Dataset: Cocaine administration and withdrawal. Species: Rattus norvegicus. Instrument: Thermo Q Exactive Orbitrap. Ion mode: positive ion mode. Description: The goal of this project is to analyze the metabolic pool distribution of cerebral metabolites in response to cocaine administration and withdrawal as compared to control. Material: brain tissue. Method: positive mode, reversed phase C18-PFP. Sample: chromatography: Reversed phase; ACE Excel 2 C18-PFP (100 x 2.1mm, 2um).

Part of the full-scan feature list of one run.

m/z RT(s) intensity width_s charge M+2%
299.3 316 5.7e4 2 - -
274.2 316 5.6e4 7 - -
616.8 316 4.0e4 4 - -
603.3 316 3.6e4 6 - -
538.3 316 6.5e4 2 - -
382.3 316 4.5e4 2 - -
514.2 316 3.9e4 3 1 -
638.1 316 3.8e4 4 - -
604.4 316 3.6e4 13 - -
554.2 316 3.2e4 6 - -
399.2 317 7.1e4 2 - -
421.2 317 3.7e4 4 - -
675.6 317 3.5e4 3 - -
559.7 317 3.2e4 3 - -
651.4 317 3.1e4 8 - -
550.4 317 3.0e4 5 - -
167.1 317 8.5e4 7 - -
345.2 317 5.3e4 2 - -
621.0 317 4.7e4 5 - -
611.4 317 4.6e4 6 - -
665.4 317 3.6e4 2 - -
464.1 317 3.5e4 3 - -
388.2 317 3.5e4 8 - -
666.6 317 3.3e4 3 - -
669.9 317 3.0e4 4 - -
340.1 318 1.1e5 2 - -
264.2 318 4.1e4 6 - -
357.2 318 4.1e4 15 - -
239.3 318 3.4e4 6 - -
630.3 318 3.3e4 8 - -
586.4 318 3.2e4 3 - -
522.7 318 7.9e4 2 - -
310.2 318 4.7e4 2 - -
308.1 318 4.2e4 6 - -
402.3 318 3.8e4 6 - -
619.6 318 3.7e4 4 - -
547.2 318 3.2e4 6 - -
602.4 318 3.1e4 6 - -
641.7 319 4.4e4 4 - -
348.2 319 3.5e4 15 - -
323.2 319 3.1e4 3 - -
101.2 319 1.2e5 21 - -
273.1 319 5.8e4 7 - -
252.2 320 1.3e5 2 1 -
257.0 320 8.9e4 3 - -
718.3 320 6.8e4 3 - -
719.2 320 5.2e4 2 - -
881.9 320 4.6e4 13 - -
558.0 320 3.7e4 6 - -
662.4 320 5.1e4 4 - -
293.2 320 4.2e4 7 - -
479.2 320 4.2e4 2 - -
287.2 320 4.1e4 8 - -
396.2 320 3.4e4 5 - -
352.2 320 3.0e4 5 - -
295.2 320 6.9e4 4 - -
309.3 320 6.0e4 2 - -
551.9 320 5.9e4 2 - -
443.5 320 3.7e4 3 - -
312.3 321 6.4e4 2 - -
400.3 321 5.9e4 4 - -
282.9 321 4.5e4 2 - -
610.3 321 4.3e4 6 - -
621.5 321 4.2e4 5 - -
356.2 321 4.2e4 3 - -
625.9 321 4.0e4 2 1 -
620.4 321 3.9e4 7 - -
576.4 321 3.8e4 2 - -
606.4 321 3.7e4 3 - -
317.3 321 3.3e4 5 - -
490.2 321 3.0e4 10 - -
444.3 321 7.6e4 2 - -
488.2 321 5.9e4 3 1 -
629.4 321 3.8e4 13 - -
615.5 321 3.1e4 9 - -
500.3 322 1.3e5 2 - -
237.1 322 8.1e4 2 - -
244.3 322 7.8e4 2 - -
535.1 322 7.4e4 3 - -
464.3 322 7.2e4 3 - -
564.2 322 6.6e4 2 - -
534.1 322 6.2e4 5 - -
881.6 322 5.4e4 4 1 -
660.4 322 4.5e4 2 - -
495.2 322 4.4e4 3 - -
498.4 322 4.4e4 11 - -
532.5 322 4.1e4 3 - -
548.4 322 3.6e4 3 - -
460.0 322 3.4e4 5 - -
533.5 322 1.4e5 2 - -
522.2 322 1.2e5 2 - -
236.4 322 9.8e4 2 - -
541.5 322 8.3e4 2 - -
497.2 322 7.9e4 2 - -
501.3 322 7.4e4 2 - -
245.2 322 6.2e4 2 - -
637.3 322 5.4e4 3 - -
254.2 322 5.4e4 2 - -
535.5 322 4.9e4 6 - -
471.5 322 4.9e4 1 - -
601.4 322 3.5e4 10 - -
585.2 322 3.2e4 15 - -
288.5 322 7.3e4 2 - -
614.0 322 5.2e4 5 - -
342.3 322 4.6e4 5 - -
811.7 322 3.8e4 7 - -
476.3 323 7.3e4 2 - -
536.2 323 6.8e4 4 1 -
518.4 323 6.0e4 3 - -
614.4 323 6.0e4 5 - -
491.4 323 5.3e4 3 - -
316.2 323 5.1e4 7 - -
519.4 323 3.7e4 3 - -
616.3 323 3.3e4 3 - -
347.6 323 3.3e4 7 - -
790.3 323 4.3e4 2 1 -
368.1 324 1.5e5 2 1 -
302.1 324 5.1e4 2 - -
568.4 324 3.4e4 3 - -
373.3 324 7.5e4 2 - -
200.9 324 6.2e4 5 - -
474.3 324 5.7e4 3 1 -
517.4 324 5.0e4 2 - -
812.3 324 4.8e4 4 - -
612.2 324 4.1e4 2 - -
525.1 324 4.1e4 2 - -
480.4 324 3.3e4 5 - -
558.4 324 3.3e4 7 1 -
714.3 325 9.9e4 1 1 18
318.2 325 9.8e4 4 - -
501.5 325 6.1e4 4 - -
683.6 325 5.1e4 4 1 -
636.4 325 3.5e4 5 - -
206.4 325 3.4e4 6 - -
685.4 325 3.3e4 9 - -
640.3 325 8.5e4 3 1 -
678.5 325 6.5e4 2 - -
719.5 325 4.2e4 2 - -
727.4 325 3.8e4 3 - -
654.1 325 3.4e4 2 1 -
766.4 325 3.3e4 3 - -
549.5 325 3.1e4 3 - -
810.4 325 3.1e4 3 - -
544.4 326 1.1e5 2 1 -
634.3 326 7.3e4 3 1 -
683.3 326 5.9e4 5 1 -
722.4 326 5.5e4 2 1 -
630.3 326 3.9e4 3 1 -
502.3 326 1.4e5 3 1 -
546.3 326 8.3e4 3 1 -
680.3 326 5.9e4 4 - -
283.2 326 5.2e4 7 - -
278.1 326 4.3e4 2 - -
415.3 326 3.8e4 3 - -
499.3 326 3.3e4 7 - -
628.2 326 3.3e4 2 - -
366.3 326 3.2e4 3 - -
327.3 326 3.2e4 6 - -
458.3 327 1.0e5 2 1 -
590.4 327 8.1e4 3 1 -
542.4 327 7.7e4 3 - -
414.2 327 7.4e4 2 - -
463.4 327 6.2e4 3 - -
551.4 327 5.7e4 3 - -
419.4 327 5.5e4 2 - -
679.6 327 5.2e4 7 - -
552.4 327 4.1e4 3 - -
420.4 327 3.1e4 2 - -
500.4 327 1.2e5 2 - -
663.4 327 8.9e4 5 - -
681.2 327 5.2e4 3 1 -
393.5 327 5.0e4 4 - -
513.4 327 4.0e4 3 - -
579.7 327 3.5e4 7 - -
862.2 327 3.3e4 3 1 -
584.2 327 3.2e4 7 - -
272.2 328 8.8e4 3 - -
288.9 328 5.3e4 4 - -
613.5 328 5.2e4 7 - -
273.2 328 3.7e4 2 - -
693.5 328 3.1e4 3 - -
605.6 328 1.2e5 2 - -
662.3 328 1.1e5 4 - -
280.2 328 1.0e5 2 - -
264.4 328 9.1e4 2 - -
566.2 328 8.9e4 3 1 -
281.2 328 8.2e4 2 - -
282.2 328 6.8e4 3 - -
621.3 328 6.7e4 3 - -
96.4 328 5.4e4 2 - -
570.3 328 5.0e4 4 - -
550.4 328 4.9e4 7 - -
639.4 328 4.8e4 9 - -
573.3 328 4.5e4 2 - -
517.0 328 3.8e4 5 - -
589.7 328 3.3e4 5 - -
908.2 328 3.1e4 4 - -
569.2 328 7.1e4 2 - -
284.1 328 3.9e4 3 - -
600.7 328 3.7e4 2 - -
